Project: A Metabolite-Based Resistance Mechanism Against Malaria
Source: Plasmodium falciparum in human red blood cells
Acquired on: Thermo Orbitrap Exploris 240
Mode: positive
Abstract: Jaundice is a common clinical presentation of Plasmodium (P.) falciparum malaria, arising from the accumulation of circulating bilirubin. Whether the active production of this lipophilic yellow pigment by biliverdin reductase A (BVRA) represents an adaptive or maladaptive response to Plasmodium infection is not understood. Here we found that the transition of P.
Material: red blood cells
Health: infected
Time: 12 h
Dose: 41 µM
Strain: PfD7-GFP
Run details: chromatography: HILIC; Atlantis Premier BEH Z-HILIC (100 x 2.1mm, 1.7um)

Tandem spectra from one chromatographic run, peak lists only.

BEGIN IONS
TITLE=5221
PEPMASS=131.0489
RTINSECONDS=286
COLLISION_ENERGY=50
86.0963 440
88.0757 92
88.0877 91
103.0540 999
END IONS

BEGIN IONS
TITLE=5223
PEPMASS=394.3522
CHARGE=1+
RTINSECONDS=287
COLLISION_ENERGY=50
59.7422 597
77.9982 552
89.0596 736
151.3708 687
232.5693 578
394.3474 999
END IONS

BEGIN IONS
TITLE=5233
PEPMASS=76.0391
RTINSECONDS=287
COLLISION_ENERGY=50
72.2624 354
76.0393 999
END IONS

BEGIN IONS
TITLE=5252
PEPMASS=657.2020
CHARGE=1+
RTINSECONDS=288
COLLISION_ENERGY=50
69.4842 874
136.7036 957
189.3921 999
END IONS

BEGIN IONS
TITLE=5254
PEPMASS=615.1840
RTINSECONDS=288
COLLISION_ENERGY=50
315.2349 79
467.1120 97
481.1324 124
482.1330 172
492.9545 76
495.1422 95
496.1480 555
497.1584 778
498.1524 158
555.1702 105
556.1705 594
615.1821 999
END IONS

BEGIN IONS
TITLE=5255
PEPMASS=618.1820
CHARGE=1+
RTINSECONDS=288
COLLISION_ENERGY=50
444.6650 144
498.1416 192
499.1479 259
500.1494 519
501.1441 999
558.1706 156
560.1661 893
END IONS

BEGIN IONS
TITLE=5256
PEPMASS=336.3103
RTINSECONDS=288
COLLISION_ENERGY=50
56.0837 851
64.9763 999
113.7747 933
150.2235 866
END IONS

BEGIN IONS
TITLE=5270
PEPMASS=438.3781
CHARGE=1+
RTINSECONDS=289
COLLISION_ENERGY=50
54.9970 594
89.0595 999
103.5311 519
121.9847 560
249.5747 522
END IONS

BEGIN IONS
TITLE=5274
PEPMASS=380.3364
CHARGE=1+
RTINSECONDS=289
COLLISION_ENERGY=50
89.0602 999
116.0249 725
140.0065 807
233.9078 718
END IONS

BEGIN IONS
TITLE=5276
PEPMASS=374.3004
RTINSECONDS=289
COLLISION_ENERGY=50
70.2338 837
94.9792 999
171.1607 784
303.8031 850
END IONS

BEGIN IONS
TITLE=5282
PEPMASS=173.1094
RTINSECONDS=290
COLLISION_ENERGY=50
55.7924 120
59.1505 98
89.6877 95
109.0741 120
126.1008 654
127.1050 999
168.2938 99
END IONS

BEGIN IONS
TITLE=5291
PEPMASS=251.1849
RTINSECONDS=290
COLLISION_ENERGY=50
53.0042 624
59.0493 999
68.9239 685
225.7946 674
END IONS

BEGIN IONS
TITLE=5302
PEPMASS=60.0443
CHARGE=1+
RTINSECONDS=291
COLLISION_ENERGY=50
42.0338 15
43.0178 358
60.0443 999
END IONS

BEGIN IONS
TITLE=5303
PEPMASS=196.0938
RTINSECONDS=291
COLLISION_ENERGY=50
45.0446 774
88.5839 386
152.0565 999
185.4601 375
END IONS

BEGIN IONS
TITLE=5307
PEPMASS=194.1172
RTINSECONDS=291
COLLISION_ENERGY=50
48.9698 348
83.9125 492
126.1132 410
135.0443 999
194.1176 760
END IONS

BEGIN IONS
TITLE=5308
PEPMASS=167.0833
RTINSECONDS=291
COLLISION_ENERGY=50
104.0574 109
120.0807 156
121.0842 999
END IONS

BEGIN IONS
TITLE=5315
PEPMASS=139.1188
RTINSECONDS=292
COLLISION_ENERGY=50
46.0642 44
47.0531 113
92.1101 999
139.1213 80
END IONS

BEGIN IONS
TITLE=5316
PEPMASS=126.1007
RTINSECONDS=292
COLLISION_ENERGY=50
97.0743 29
99.0899 74
109.0743 362
126.1008 999
END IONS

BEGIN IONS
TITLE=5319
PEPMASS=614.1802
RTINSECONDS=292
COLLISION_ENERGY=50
324.1035 33
466.1072 57
479.1112 41
480.1218 111
481.1337 138
494.1412 35
495.1462 535
496.1540 840
496.2401 56
555.1672 776
614.1800 999
END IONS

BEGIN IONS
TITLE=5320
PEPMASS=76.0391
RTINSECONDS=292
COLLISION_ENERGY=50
56.6817 230
76.0393 999
END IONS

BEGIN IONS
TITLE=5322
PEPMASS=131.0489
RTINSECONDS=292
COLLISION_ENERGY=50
44.0496 93
86.0963 712
103.0541 999
END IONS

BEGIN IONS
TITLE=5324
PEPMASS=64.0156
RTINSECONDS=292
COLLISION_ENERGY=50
41.0393 999
END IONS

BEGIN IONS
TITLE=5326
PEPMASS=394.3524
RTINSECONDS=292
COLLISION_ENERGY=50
55.6890 867
78.4091 798
186.3325 906
291.8014 999
END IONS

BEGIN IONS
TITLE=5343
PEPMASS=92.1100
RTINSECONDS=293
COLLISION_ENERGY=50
42.0339 221
44.0485 238
46.0643 406
47.0532 999
92.1102 522
END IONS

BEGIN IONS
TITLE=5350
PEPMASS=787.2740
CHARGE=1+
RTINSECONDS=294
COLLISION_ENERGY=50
483.1270 145
497.1413 433
498.1494 714
557.1618 999
616.1765 870
END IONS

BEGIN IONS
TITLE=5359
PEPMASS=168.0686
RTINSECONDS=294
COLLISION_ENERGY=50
76.9496 92
120.0807 999
121.0843 280
122.0880 770
150.0552 253
168.0689 475
END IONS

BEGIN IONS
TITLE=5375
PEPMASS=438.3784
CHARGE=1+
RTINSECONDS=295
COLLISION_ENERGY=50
54.4916 503
60.1176 568
85.4156 488
89.0596 999
89.8008 472
95.0083 649
133.0870 482
346.5312 507
END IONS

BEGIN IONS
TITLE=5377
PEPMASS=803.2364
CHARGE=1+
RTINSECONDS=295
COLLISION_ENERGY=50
346.3969 621
379.2811 735
431.8489 594
521.1445 868
565.3290 642
567.2510 605
594.1699 942
656.1658 999
END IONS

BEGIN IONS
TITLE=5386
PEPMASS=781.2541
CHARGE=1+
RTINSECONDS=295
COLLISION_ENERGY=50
468.1003 34
482.1205 47
483.1259 128
497.1418 391
498.0565 31
498.1492 604
557.1628 770
616.1760 999
END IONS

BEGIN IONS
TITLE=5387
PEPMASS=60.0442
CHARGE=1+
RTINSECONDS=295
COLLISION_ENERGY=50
42.0337 17
43.0178 343
60.0443 999
END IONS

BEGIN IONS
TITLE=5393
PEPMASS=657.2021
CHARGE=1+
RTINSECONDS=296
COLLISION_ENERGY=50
78.6435 999
475.6736 986
END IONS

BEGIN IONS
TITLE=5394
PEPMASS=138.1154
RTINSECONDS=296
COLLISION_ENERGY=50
47.0531 145
91.1068 999
92.1104 458
END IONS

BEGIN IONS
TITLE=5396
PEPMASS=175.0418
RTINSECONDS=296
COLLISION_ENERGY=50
45.0433 948
60.0553 981
112.9013 999
146.8302 943
END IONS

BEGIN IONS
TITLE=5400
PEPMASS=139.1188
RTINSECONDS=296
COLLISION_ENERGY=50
46.0642 44
47.0532 131
92.1101 999
139.1203 54
END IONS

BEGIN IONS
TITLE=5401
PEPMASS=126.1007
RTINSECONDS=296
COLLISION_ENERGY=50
97.0743 30
99.0900 50
109.0742 328
126.1008 999
END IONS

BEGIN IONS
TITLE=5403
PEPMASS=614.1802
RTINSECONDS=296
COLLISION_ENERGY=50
79.9791 37
116.0163 34
128.9765 38
421.9318 36
466.1059 54
479.1085 43
480.1272 62
481.1320 145
483.1447 34
495.1469 467
496.1538 743
496.2397 50
555.1666 767
614.1800 999
END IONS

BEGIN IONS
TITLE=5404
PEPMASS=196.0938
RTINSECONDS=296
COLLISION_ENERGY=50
45.0448 652
46.6293 303
108.5653 406
152.0565 999
END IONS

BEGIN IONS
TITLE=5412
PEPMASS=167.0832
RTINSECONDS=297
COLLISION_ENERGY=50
104.0574 100
120.0806 127
121.0842 999
END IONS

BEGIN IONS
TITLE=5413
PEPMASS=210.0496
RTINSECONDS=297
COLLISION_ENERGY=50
60.7626 960
113.6105 999
END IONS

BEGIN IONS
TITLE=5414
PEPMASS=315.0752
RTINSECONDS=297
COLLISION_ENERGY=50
61.0702 367
62.0065 384
97.0286 999
195.0914 366
236.9780 361
END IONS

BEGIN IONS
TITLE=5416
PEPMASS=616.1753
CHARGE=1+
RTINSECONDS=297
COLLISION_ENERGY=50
467.0944 20
468.1016 41
481.1107 24
482.1181 69
483.1262 118
496.1341 31
497.1418 391
498.1497 622
557.1628 647
616.1757 999
END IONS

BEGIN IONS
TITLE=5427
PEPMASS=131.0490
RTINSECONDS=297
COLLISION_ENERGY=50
44.0495 137
67.9756 41
86.0963 999
103.0541 621
END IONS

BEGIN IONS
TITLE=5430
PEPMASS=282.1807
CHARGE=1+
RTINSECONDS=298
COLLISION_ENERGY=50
59.4022 834
75.0318 923
79.7639 909
82.6650 840
118.1959 934
119.0479 833
136.2786 821
165.9518 999
END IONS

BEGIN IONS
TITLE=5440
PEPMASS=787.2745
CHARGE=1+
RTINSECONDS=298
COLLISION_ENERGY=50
261.8355 75
334.8943 65
401.8389 70
497.1434 356
498.1485 563
532.8640 63
557.1642 696
564.4534 74
616.1763 999
END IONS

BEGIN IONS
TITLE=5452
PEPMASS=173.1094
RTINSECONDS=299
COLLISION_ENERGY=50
106.8534 81
126.1011 482
127.1048 999
138.0728 109
173.1083 112
END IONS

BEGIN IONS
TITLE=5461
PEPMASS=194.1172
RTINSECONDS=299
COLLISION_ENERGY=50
47.6400 354
50.7532 360
54.6405 319
74.6035 335
95.1277 349
98.2638 340
122.3360 340
135.0442 999
135.6416 369
139.7897 336
155.6689 392
194.1181 563
END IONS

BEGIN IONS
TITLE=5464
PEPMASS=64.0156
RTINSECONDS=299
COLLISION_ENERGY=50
43.2221 929
48.3650 999
END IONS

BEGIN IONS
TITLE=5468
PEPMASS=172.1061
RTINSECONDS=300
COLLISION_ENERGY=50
109.0743 104
126.1008 999
END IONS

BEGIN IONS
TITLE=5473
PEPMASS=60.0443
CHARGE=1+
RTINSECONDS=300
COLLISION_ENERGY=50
42.0337 17
43.0178 387
60.0443 999
END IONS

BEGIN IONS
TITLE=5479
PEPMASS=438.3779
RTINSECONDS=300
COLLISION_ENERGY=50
57.8191 766
58.4638 999
247.5979 763
323.9002 734
342.5271 889
366.9680 740
378.9155 800
END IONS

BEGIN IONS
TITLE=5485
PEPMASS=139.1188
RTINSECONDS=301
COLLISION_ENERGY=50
46.0642 46
47.0532 132
92.1101 999
139.1199 48
END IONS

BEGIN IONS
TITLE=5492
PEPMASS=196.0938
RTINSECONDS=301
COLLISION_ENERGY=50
47.5624 799
74.2693 859
104.8451 999
107.3553 829
END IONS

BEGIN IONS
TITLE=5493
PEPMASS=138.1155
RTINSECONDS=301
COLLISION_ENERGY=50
47.0533 132
91.1068 999
92.1102 385
END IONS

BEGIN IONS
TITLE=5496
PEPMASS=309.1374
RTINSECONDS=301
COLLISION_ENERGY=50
59.0492 999
61.9524 541
94.9514 622
170.0635 941
200.9553 580
247.1326 538
END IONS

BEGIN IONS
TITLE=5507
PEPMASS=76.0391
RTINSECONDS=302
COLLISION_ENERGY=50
50.6949 464
76.0394 999
END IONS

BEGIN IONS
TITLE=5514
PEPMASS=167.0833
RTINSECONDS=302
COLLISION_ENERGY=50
104.0573 112
120.0805 146
121.0842 999
END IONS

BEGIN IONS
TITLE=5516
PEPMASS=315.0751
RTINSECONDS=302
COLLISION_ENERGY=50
62.9197 302
97.0285 999
137.0456 275
190.1212 312
END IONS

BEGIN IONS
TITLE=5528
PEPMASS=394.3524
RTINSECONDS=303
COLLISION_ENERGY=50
51.4465 779
107.6053 749
109.9608 771
166.0555 846
228.4250 999
394.3470 952
END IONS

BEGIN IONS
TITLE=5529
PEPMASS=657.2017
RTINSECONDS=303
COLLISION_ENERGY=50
133.0384 991
164.8170 999
310.1975 948
387.9772 855
465.8315 988
END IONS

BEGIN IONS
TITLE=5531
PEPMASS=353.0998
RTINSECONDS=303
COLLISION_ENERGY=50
65.4695 920
74.1067 999
114.1445 741
168.2859 755
END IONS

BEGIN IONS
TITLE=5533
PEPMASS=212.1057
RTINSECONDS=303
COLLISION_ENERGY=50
58.0651 999
131.0668 518
168.0696 594
END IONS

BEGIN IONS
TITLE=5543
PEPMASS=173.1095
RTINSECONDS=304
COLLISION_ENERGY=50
45.9407 292
65.9756 319
100.8734 353
126.1007 647
127.1044 999
END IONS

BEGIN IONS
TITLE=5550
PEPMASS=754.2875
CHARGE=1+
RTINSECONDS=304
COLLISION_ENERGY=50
125.9939 252
157.2045 236
255.2793 240
346.3762 245
483.1225 249
497.1408 563
498.1491 858
557.1635 745
616.1743 999
END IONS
